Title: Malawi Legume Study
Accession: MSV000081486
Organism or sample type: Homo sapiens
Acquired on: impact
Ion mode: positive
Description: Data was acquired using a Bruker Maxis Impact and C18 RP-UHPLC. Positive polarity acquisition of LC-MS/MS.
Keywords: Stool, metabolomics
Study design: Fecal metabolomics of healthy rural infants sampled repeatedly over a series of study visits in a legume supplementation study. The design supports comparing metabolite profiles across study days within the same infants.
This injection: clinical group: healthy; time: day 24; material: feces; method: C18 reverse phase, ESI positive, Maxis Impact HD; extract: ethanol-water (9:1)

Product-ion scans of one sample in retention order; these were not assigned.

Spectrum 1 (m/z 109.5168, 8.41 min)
89.0021 (464), 96.0073 (554), 97.0126 (1000), 97.9986 (464), 106.0149 (518)

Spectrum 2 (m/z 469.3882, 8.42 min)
89.0579 (436), 98.9865 (484), 115.9635 (468), 176.0838 (468), 285.0902 (452), 349.1873 (419), 446.7129 (468), 467.3326 (436), 467.3824 (564), 469.3946 (1000)

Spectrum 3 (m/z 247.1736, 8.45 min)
80.9496 (35), 107.9738 (59), 124.0904 (1000), 125.0897 (145), 136.9764 (50), 147.0495 (50), 148.0867 (80), 189.1435 (64), 206.1367 (36), 247.1718 (183)

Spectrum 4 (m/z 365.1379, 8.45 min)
80.9443 (76), 148.0451 (59), 149.0229 (64), 158.9761 (72), 176.9495 (60), 184.8909 (227), 184.9816 (47), 226.9553 (97), 320.8677 (101), 365.1412 (1000)

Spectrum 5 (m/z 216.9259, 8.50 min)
80.9482 (1000), 115.9630 (500), 123.0201 (625), 134.0792 (650), 135.0783 (625), 202.1196 (425)

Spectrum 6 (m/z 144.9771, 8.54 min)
86.0609 (39), 103.9568 (45), 104.0447 (45), 121.9658 (1000), 123.9639 (37), 131.9624 (120)

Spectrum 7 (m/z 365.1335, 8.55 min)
80.9458 (58), 90.9778 (74), 143.0897 (60), 158.9751 (84), 178.1024 (79), 184.8893 (177), 226.9507 (73), 363.1842 (132), 363.3182 (81), 365.1361 (1000)

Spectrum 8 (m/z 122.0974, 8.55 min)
83.0600 (1000), 95.0630 (396), 120.0828 (453), 122.1012 (660)

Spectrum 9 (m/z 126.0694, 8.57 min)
83.0629 (103), 84.0469 (149), 86.0367 (80), 108.0408 (106), 109.0534 (100), 116.9757 (73), 123.0552 (70), 124.0863 (219), 126.0670 (1000)

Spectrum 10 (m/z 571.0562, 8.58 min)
175.1378 (97), 229.1485 (148), 234.7808 (120), 295.8997 (122), 300.2965 (100), 525.4026 (105), 554.5113 (185), 565.3315 (97), 567.5494 (94), 571.0547 (1000)

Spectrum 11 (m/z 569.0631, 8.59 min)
117.0928 (1000), 175.1311 (346), 184.8864 (409), 186.1241 (543), 226.9502 (402), 284.8130 (590), 310.3109 (362), 327.3467 (354), 409.1863 (354), 496.5303 (331)

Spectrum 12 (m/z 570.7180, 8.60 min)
81.0306 (88), 117.0906 (137), 186.1206 (158), 215.1516 (138), 233.1765 (68), 234.1794 (90), 427.3174 (127), 505.3538 (65), 568.5482 (157), 570.7180 (1000)

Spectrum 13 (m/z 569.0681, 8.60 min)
81.0327 (301), 90.9767 (338), 175.1318 (556), 215.1468 (1000), 226.9541 (361), 282.2825 (481), 302.2059 (451), 427.3159 (451), 488.4633 (301), 567.3090 (368)

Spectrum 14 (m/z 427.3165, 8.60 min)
90.9756 (889), 148.0070 (519), 168.0806 (630), 184.8896 (796), 252.8781 (704), 286.9817 (556), 295.1530 (889), 378.8417 (704), 425.1743 (537), 425.2160 (1000)

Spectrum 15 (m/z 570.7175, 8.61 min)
81.0303 (134), 117.0910 (125), 157.1267 (52), 175.1250 (62), 184.8873 (61), 186.1257 (158), 273.1870 (132), 302.2043 (79), 568.5680 (90), 570.7170 (1000)

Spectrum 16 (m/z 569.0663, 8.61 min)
81.0321 (477), 117.0903 (1000), 175.1326 (358), 186.1221 (431), 284.3073 (266), 291.2215 (284), 352.7981 (289), 362.9354 (243), 427.3150 (229), 566.5511 (339)

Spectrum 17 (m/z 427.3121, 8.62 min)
148.0078 (137), 158.9701 (192), 184.8886 (104), 226.9535 (156), 253.1054 (124), 284.7929 (104), 310.8350 (150), 352.1901 (104), 413.3549 (130), 427.3081 (1000)

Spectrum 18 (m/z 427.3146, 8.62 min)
90.9767 (184), 123.1160 (70), 158.9750 (54), 197.0824 (57), 226.9487 (92), 241.1532 (55), 284.8102 (74), 425.2173 (74), 425.2953 (55), 427.3125 (1000)

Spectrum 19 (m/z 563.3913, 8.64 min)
81.0310 (199), 117.0910 (427), 175.1324 (215), 184.8889 (187), 186.1221 (539), 560.3674 (299), 560.5231 (206), 561.3274 (1000), 561.8464 (193), 563.3861 (417)

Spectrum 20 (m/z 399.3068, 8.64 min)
144.8526 (81), 171.1146 (62), 184.8878 (184), 195.0171 (65), 226.9588 (73), 337.1166 (62), 345.2790 (68), 364.9991 (62), 397.2601 (97), 399.3112 (1000)

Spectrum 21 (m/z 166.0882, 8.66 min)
124.0881 (1000), 125.0769 (58), 148.0883 (98)

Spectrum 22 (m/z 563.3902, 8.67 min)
175.1332 (221), 200.1267 (225), 244.1691 (273), 310.3132 (180), 337.1040 (194), 362.9301 (166), 428.3229 (180), 560.3795 (277), 561.3251 (1000), 563.3845 (433)

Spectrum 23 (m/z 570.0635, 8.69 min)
81.0329 (1000), 117.0935 (593), 157.1034 (628), 215.1434 (674), 233.1763 (535), 247.8433 (616), 331.2487 (581), 342.7738 (756), 427.3263 (616), 545.3560 (535)

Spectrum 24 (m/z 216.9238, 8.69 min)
80.9487 (1000), 90.9767 (898), 135.0551 (291), 158.1890 (241), 163.0813 (253), 174.0636 (253), 177.0615 (354), 215.1302 (405), 215.1584 (241)

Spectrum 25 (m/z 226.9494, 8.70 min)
80.9475 (47), 90.9769 (1000), 117.9585 (45), 125.0696 (38), 158.9640 (439), 179.9776 (45), 182.8988 (65), 184.9895 (79), 198.1878 (36), 213.1183 (39)

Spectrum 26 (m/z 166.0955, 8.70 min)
85.0410 (19), 107.0651 (24), 122.0780 (21), 123.0806 (27), 124.0869 (600), 125.0719 (144), 126.1027 (30), 148.0878 (53), 150.0651 (18), 166.0981 (1000)

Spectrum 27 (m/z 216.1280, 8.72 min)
80.9487 (546), 87.9772 (697), 148.0891 (1000), 171.0914 (909), 176.1161 (515), 212.0246 (697)

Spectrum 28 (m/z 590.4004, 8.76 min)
117.0905 (84), 175.1303 (91), 244.1655 (65), 267.1806 (70), 310.3127 (71), 587.5483 (1000), 588.3867 (202), 588.5555 (380), 588.8972 (77), 590.4034 (922)

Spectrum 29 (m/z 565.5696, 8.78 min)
226.9523 (165), 281.2952 (181), 282.2817 (620), 283.2837 (182), 309.3307 (146), 310.3105 (1000), 311.3120 (142), 327.3403 (186), 563.3773 (348), 565.5730 (678)

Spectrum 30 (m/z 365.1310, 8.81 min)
90.9767 (1000), 158.9654 (871), 163.0342 (247), 184.8846 (924), 185.8883 (387), 226.9510 (634), 243.1007 (333), 275.1580 (505), 296.8960 (452), 363.3233 (269)

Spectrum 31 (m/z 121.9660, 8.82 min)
106.0670 (152), 121.9668 (1000)

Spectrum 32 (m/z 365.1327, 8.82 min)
90.9730 (81), 97.0615 (44), 157.0445 (51), 158.9651 (60), 184.8894 (87), 226.9515 (157), 294.9496 (63), 296.9065 (68), 360.7754 (73), 365.1357 (1000)

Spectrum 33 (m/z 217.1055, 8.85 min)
80.9473 (196), 90.9788 (109), 158.0561 (43), 168.0480 (34), 176.0710 (51), 217.1052 (1000)

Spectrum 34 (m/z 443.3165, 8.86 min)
89.0443 (484), 101.0576 (484), 132.9808 (500), 144.0705 (484), 185.8900 (983), 267.1460 (532), 399.2384 (1000), 441.2364 (661), 441.3052 (661), 441.3477 (532)

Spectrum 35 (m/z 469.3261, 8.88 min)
104.9940 (126), 147.0145 (72), 233.0248 (99), 255.1157 (149), 259.1152 (89), 284.8113 (243), 288.1573 (79), 337.8529 (79), 421.3553 (89), 469.3261 (1000)

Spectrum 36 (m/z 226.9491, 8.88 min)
90.9772 (1000), 112.0506 (61), 158.9637 (152), 158.9946 (55), 161.9692 (128), 179.9828 (50), 183.0663 (85), 183.0996 (61), 184.9266 (50)

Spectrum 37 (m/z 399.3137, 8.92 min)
123.0823 (475), 227.0026 (655), 231.1648 (426), 249.8751 (443), 267.1318 (590), 284.8141 (1000), 352.8051 (590), 380.2733 (426), 397.1922 (705), 397.2943 (508)

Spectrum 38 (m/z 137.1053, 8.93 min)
94.0618 (49), 109.0733 (67), 123.0775 (44), 137.1068 (1000)

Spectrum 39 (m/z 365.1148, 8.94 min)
90.9779 (1000), 158.9674 (420), 163.0038 (204), 163.0244 (172), 184.8945 (217), 226.9505 (541), 228.9558 (166), 275.9197 (172), 320.1391 (197), 361.9727 (166)

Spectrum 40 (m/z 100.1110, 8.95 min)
83.0861 (862), 100.1113 (1000)

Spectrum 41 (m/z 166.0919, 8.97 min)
107.0632 (67), 124.0875 (1000), 125.0844 (78), 126.0806 (36), 148.0840 (89)

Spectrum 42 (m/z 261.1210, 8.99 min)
80.9318 (512), 117.0597 (585), 126.0260 (609), 133.0725 (585), 148.0233 (1000), 161.1060 (683), 164.1041 (536), 187.0946 (585), 208.0731 (634), 218.1160 (707)

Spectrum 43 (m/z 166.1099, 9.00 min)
81.0515 (39), 84.0462 (77), 124.0651 (60), 124.0866 (1000), 125.0364 (37), 125.0768 (111), 125.0919 (137), 148.0893 (97), 150.0690 (65), 151.0182 (48)

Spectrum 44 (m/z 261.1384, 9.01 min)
90.9738 (1000), 92.9804 (393), 101.0746 (518), 123.0556 (375), 158.9521 (357), 161.0968 (375), 175.0805 (428), 189.0976 (697), 201.1102 (643), 203.1784 (375)

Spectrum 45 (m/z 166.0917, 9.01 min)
107.0604 (32), 124.0872 (1000), 125.0727 (106), 148.0882 (48), 149.0832 (46)

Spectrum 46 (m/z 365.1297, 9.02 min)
82.0248 (152), 90.9758 (518), 109.1031 (157), 141.0941 (137), 147.0209 (173), 158.9653 (1000), 163.0704 (152), 226.9552 (523), 252.8783 (132), 363.1743 (198)

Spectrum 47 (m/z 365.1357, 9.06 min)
90.9745 (117), 144.0830 (47), 158.9662 (122), 184.8906 (50), 200.1288 (39), 226.9541 (182), 253.0056 (51), 308.1598 (40), 348.1397 (50), 365.1373 (1000)

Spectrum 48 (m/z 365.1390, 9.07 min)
90.9779 (47), 158.9655 (72), 184.8868 (50), 226.9519 (123), 236.9915 (35), 268.1904 (25), 296.0152 (23), 333.1798 (21), 363.3292 (28), 365.1353 (1000)

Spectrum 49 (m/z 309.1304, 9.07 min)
80.9390 (72), 87.0443 (69), 140.9599 (81), 154.1247 (89), 171.9887 (89), 224.1236 (97), 255.2208 (78), 270.2838 (92), 307.1608 (139), 309.1298 (1000)

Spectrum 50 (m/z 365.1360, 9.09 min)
90.9757 (73), 151.1007 (60), 158.9632 (110), 184.8899 (68), 226.9550 (105), 233.0447 (50), 243.0972 (118), 299.9376 (52), 363.2152 (83), 365.1342 (1000)

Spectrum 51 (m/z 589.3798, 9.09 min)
368.9587 (30), 587.4130 (45), 587.5477 (1000), 589.3853 (128)

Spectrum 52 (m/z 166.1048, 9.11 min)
83.0593 (43), 84.0459 (45), 124.0865 (1000), 125.0834 (100), 148.0912 (76), 149.0931 (32), 149.9407 (47), 150.0671 (34), 151.0661 (30)

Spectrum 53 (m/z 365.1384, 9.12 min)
82.9472 (43), 90.9780 (159), 153.0600 (40), 158.9627 (57), 159.9614 (54), 170.0407 (39), 184.8880 (71), 226.9546 (150), 363.1815 (44), 365.1385 (1000)

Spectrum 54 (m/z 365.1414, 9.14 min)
90.9761 (667), 132.9858 (430), 149.0320 (290), 158.9674 (728), 168.0358 (342), 226.9490 (1000), 295.2237 (316), 298.9745 (377), 314.0973 (333), 363.1376 (342)

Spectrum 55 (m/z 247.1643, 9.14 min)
87.9772 (51), 107.0617 (43), 124.0871 (1000), 125.0920 (146), 148.0874 (96), 149.0916 (32), 149.1082 (32), 189.0695 (40), 206.1387 (62)

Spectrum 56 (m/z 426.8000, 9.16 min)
90.9760 (1000), 136.0875 (287), 164.1191 (287), 165.0893 (320), 216.9268 (451), 260.2050 (336), 303.2255 (410), 349.1622 (336), 425.1320 (336), 425.2265 (320)

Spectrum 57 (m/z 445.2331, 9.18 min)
139.0762 (74), 163.0812 (74), 169.0309 (135), 226.9517 (81), 227.9637 (74), 363.1089 (81), 371.2348 (76), 399.2449 (130), 443.2619 (81), 443.3320 (1000)

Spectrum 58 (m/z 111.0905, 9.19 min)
88.0039 (186), 94.0313 (139), 97.0100 (196), 98.0065 (143), 98.8927 (61), 106.0143 (118), 107.0146 (129), 111.0927 (1000)

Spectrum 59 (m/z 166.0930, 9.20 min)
109.0745 (36), 124.0866 (1000), 125.0704 (41), 125.0900 (55), 148.0873 (67)

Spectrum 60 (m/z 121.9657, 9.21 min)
81.0097 (162), 82.0522 (139), 119.0066 (191), 121.9634 (1000)

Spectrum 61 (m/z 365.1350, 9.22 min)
90.9762 (111), 158.9623 (67), 168.0393 (27), 182.8949 (27), 184.8896 (89), 226.9513 (231), 252.8732 (33), 363.2464 (24), 363.3110 (28), 365.1376 (1000)

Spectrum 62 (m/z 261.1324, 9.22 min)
80.9462 (51), 90.9760 (259), 126.0258 (58), 192.9014 (44), 203.1299 (46), 220.1763 (68), 242.0567 (75), 259.1712 (46), 261.1302 (1000)

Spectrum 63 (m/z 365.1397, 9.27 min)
158.9639 (93), 168.0410 (70), 173.0161 (42), 216.9293 (38), 226.9550 (66), 252.8748 (125), 253.1068 (38), 293.1343 (37), 298.9663 (47), 365.1377 (1000)

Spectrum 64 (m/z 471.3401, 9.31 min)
104.9927 (169), 200.9534 (63), 215.9945 (53), 233.0293 (94), 295.9023 (58), 337.1280 (53), 361.0378 (51), 409.2628 (49), 469.3160 (107), 471.3334 (1000)

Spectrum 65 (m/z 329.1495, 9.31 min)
90.9749 (1000), 158.9627 (278), 165.1144 (278), 207.1235 (238), 208.1110 (172), 225.1023 (205), 283.1501 (219), 289.1749 (185), 327.1750 (271), 327.2157 (199)

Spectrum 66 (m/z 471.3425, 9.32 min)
104.9907 (645), 123.0383 (290), 233.0354 (323), 295.1482 (323), 319.0407 (312), 337.1026 (1000), 337.9940 (290), 344.2206 (430), 468.3573 (591), 469.3129 (624)

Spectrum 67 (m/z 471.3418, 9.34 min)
106.9638 (56), 135.0051 (64), 149.0138 (62), 174.9329 (62), 234.0184 (71), 295.8621 (60), 337.1046 (131), 342.9893 (66), 468.9847 (71), 471.3394 (1000)

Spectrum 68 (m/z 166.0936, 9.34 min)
81.0390 (35), 83.0620 (48), 124.0865 (1000), 125.0874 (79), 126.0748 (39), 126.1129 (32), 148.0816 (61), 149.0886 (33)

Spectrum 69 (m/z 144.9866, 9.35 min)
121.9662 (1000), 123.9631 (47), 131.9609 (104), 144.9826 (331)

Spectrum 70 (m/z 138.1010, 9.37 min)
85.0410 (52), 121.0781 (70), 138.1045 (1000)

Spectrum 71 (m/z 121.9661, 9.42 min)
83.0608 (80), 96.8840 (156), 121.9667 (1000)

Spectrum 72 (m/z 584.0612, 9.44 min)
148.0042 (188), 195.9680 (371), 240.9662 (212), 263.9535 (318), 293.1782 (200), 399.9327 (253), 494.9012 (318), 581.2695 (329), 582.3715 (1000), 584.0656 (482)

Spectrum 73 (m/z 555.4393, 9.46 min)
76.0369 (129), 165.0613 (105), 203.1338 (98), 226.9497 (141), 283.2691 (113), 524.1030 (95), 552.6362 (95), 553.3503 (201), 553.8475 (177), 555.4328 (1000)

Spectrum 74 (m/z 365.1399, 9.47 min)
90.9774 (83), 158.9608 (107), 162.9941 (57), 207.0990 (35), 226.9444 (114), 227.9548 (32), 241.0874 (38), 307.1925 (50), 363.2300 (39), 365.1352 (1000)

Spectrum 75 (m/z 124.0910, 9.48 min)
83.0607 (18), 107.0623 (5), 119.8700 (5), 124.0872 (1000)

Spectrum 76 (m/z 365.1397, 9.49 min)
90.9732 (36), 137.0955 (20), 158.9669 (64), 185.1818 (22), 226.9508 (107), 253.1349 (27), 348.3251 (20), 363.1831 (62), 363.2198 (30), 365.1364 (1000)

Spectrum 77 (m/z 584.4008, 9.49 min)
181.0880 (118), 235.9602 (125), 263.9596 (152), 283.2659 (132), 581.2711 (108), 581.4586 (118), 582.3185 (108), 582.3726 (1000), 582.8647 (510), 584.4013 (733)

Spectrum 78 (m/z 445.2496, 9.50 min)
90.9752 (103), 105.0095 (111), 181.0771 (91), 255.1157 (96), 263.9573 (86), 399.2203 (96), 400.2379 (96), 443.2268 (192), 443.2567 (174), 443.3329 (1000)

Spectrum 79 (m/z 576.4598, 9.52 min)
211.0815 (101), 226.9547 (111), 249.1785 (114), 265.1078 (130), 276.9244 (108), 536.9619 (127), 573.3590 (326), 573.4762 (133), 574.9106 (117), 576.4592 (1000)

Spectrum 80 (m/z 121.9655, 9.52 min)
98.5079 (73), 121.9651 (1000)

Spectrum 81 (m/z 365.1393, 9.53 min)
82.9456 (31), 91.9826 (37), 158.9644 (90), 220.1365 (32), 226.9496 (124), 296.8975 (40), 311.1557 (36), 363.1734 (31), 363.2470 (36), 365.1349 (1000)

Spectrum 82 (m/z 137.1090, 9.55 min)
91.0551 (69), 99.0543 (64), 122.0896 (55), 137.1082 (1000)

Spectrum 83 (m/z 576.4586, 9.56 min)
87.0417 (143), 170.0290 (147), 215.1468 (150), 233.1779 (113), 282.9913 (130), 334.1628 (113), 573.3607 (290), 573.5232 (153), 574.3735 (313), 576.4620 (1000)

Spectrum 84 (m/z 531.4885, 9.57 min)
90.9766 (32), 158.9624 (76), 209.1111 (25), 221.1172 (26), 226.9539 (70), 324.9790 (25), 389.3430 (27), 529.2449 (33), 529.3622 (31), 531.4902 (1000)

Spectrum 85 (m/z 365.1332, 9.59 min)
90.9772 (243), 158.9659 (191), 170.0285 (39), 199.1749 (34), 226.9500 (123), 241.1089 (34), 277.1786 (48), 363.1784 (46), 363.2443 (31), 365.1368 (1000)

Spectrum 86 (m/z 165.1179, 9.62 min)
81.0586 (49), 83.0603 (68), 84.0455 (49), 107.0612 (111), 123.0675 (39), 124.0866 (1000), 125.0711 (114), 147.0895 (39), 148.0843 (129), 165.1158 (495)

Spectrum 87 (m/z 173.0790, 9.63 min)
130.0362 (61), 130.0636 (340), 131.0719 (97), 134.0705 (81), 173.0790 (1000)

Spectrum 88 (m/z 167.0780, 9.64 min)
82.0276 (37), 124.0870 (1000), 125.0857 (97), 135.1297 (36), 151.0174 (63), 167.0742 (74)

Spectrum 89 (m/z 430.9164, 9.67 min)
90.9758 (423), 147.0137 (92), 158.9625 (157), 226.9515 (1000), 242.9900 (109), 263.1320 (119), 362.9291 (107), 363.1767 (109), 428.3071 (137), 429.2791 (416)

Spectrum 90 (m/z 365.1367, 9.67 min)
90.9767 (124), 114.0664 (19), 158.9650 (106), 191.0125 (14), 226.9503 (45), 227.9546 (18), 267.1566 (14), 363.1790 (41), 363.2202 (20), 365.1343 (1000)

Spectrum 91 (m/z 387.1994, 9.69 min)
123.0480 (73), 152.0049 (87), 216.9262 (111), 259.1267 (89), 340.3600 (83), 341.1950 (175), 385.1857 (145), 385.2528 (438), 385.3046 (109), 387.1969 (1000)

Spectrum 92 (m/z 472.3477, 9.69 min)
131.0665 (1000), 134.9959 (869), 158.9863 (843), 181.9721 (790), 213.0646 (737), 224.0748 (974), 233.9317 (921), 234.0145 (790), 270.9638 (1000), 442.9052 (947)

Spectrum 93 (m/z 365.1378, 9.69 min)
90.9763 (74), 158.9625 (48), 211.1322 (44), 226.9551 (69), 251.0382 (23), 252.0519 (22), 289.1857 (30), 363.1782 (24), 363.2410 (34), 365.1363 (1000)

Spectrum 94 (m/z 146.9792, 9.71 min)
123.9647 (1000), 133.9588 (43), 146.9800 (282)

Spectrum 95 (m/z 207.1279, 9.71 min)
124.0814 (96), 133.1035 (83), 147.0915 (89), 148.0880 (144), 164.0555 (89), 165.1127 (681), 166.0978 (150), 166.1316 (86), 189.1001 (89), 207.1239 (1000)

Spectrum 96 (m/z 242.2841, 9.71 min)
83.0860 (94), 90.9771 (59), 133.0998 (83), 160.0939 (80), 173.9907 (66), 187.0954 (80), 195.9686 (243), 201.1010 (94), 213.9781 (97), 242.2801 (1000)

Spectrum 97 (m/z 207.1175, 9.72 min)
124.0887 (552), 140.0621 (182), 148.0878 (315), 149.0903 (145), 150.0650 (145), 162.0557 (145), 164.1152 (176), 165.1113 (1000), 166.0982 (363), 190.1249 (152)

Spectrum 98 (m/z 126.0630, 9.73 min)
84.0450 (129), 84.0567 (103), 97.0631 (56), 124.0821 (206), 126.0670 (1000)

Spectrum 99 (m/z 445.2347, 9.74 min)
100.1152 (54), 187.0460 (54), 322.1716 (68), 341.1958 (62), 389.1634 (90), 399.2312 (74), 443.2459 (116), 443.2719 (111), 443.3365 (686), 445.2375 (1000)

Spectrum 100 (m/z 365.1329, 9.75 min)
90.9760 (68), 126.0270 (32), 147.0163 (33), 158.9642 (141), 165.0496 (31), 170.0346 (36), 219.1243 (30), 226.9463 (49), 363.1214 (30), 365.1358 (1000)
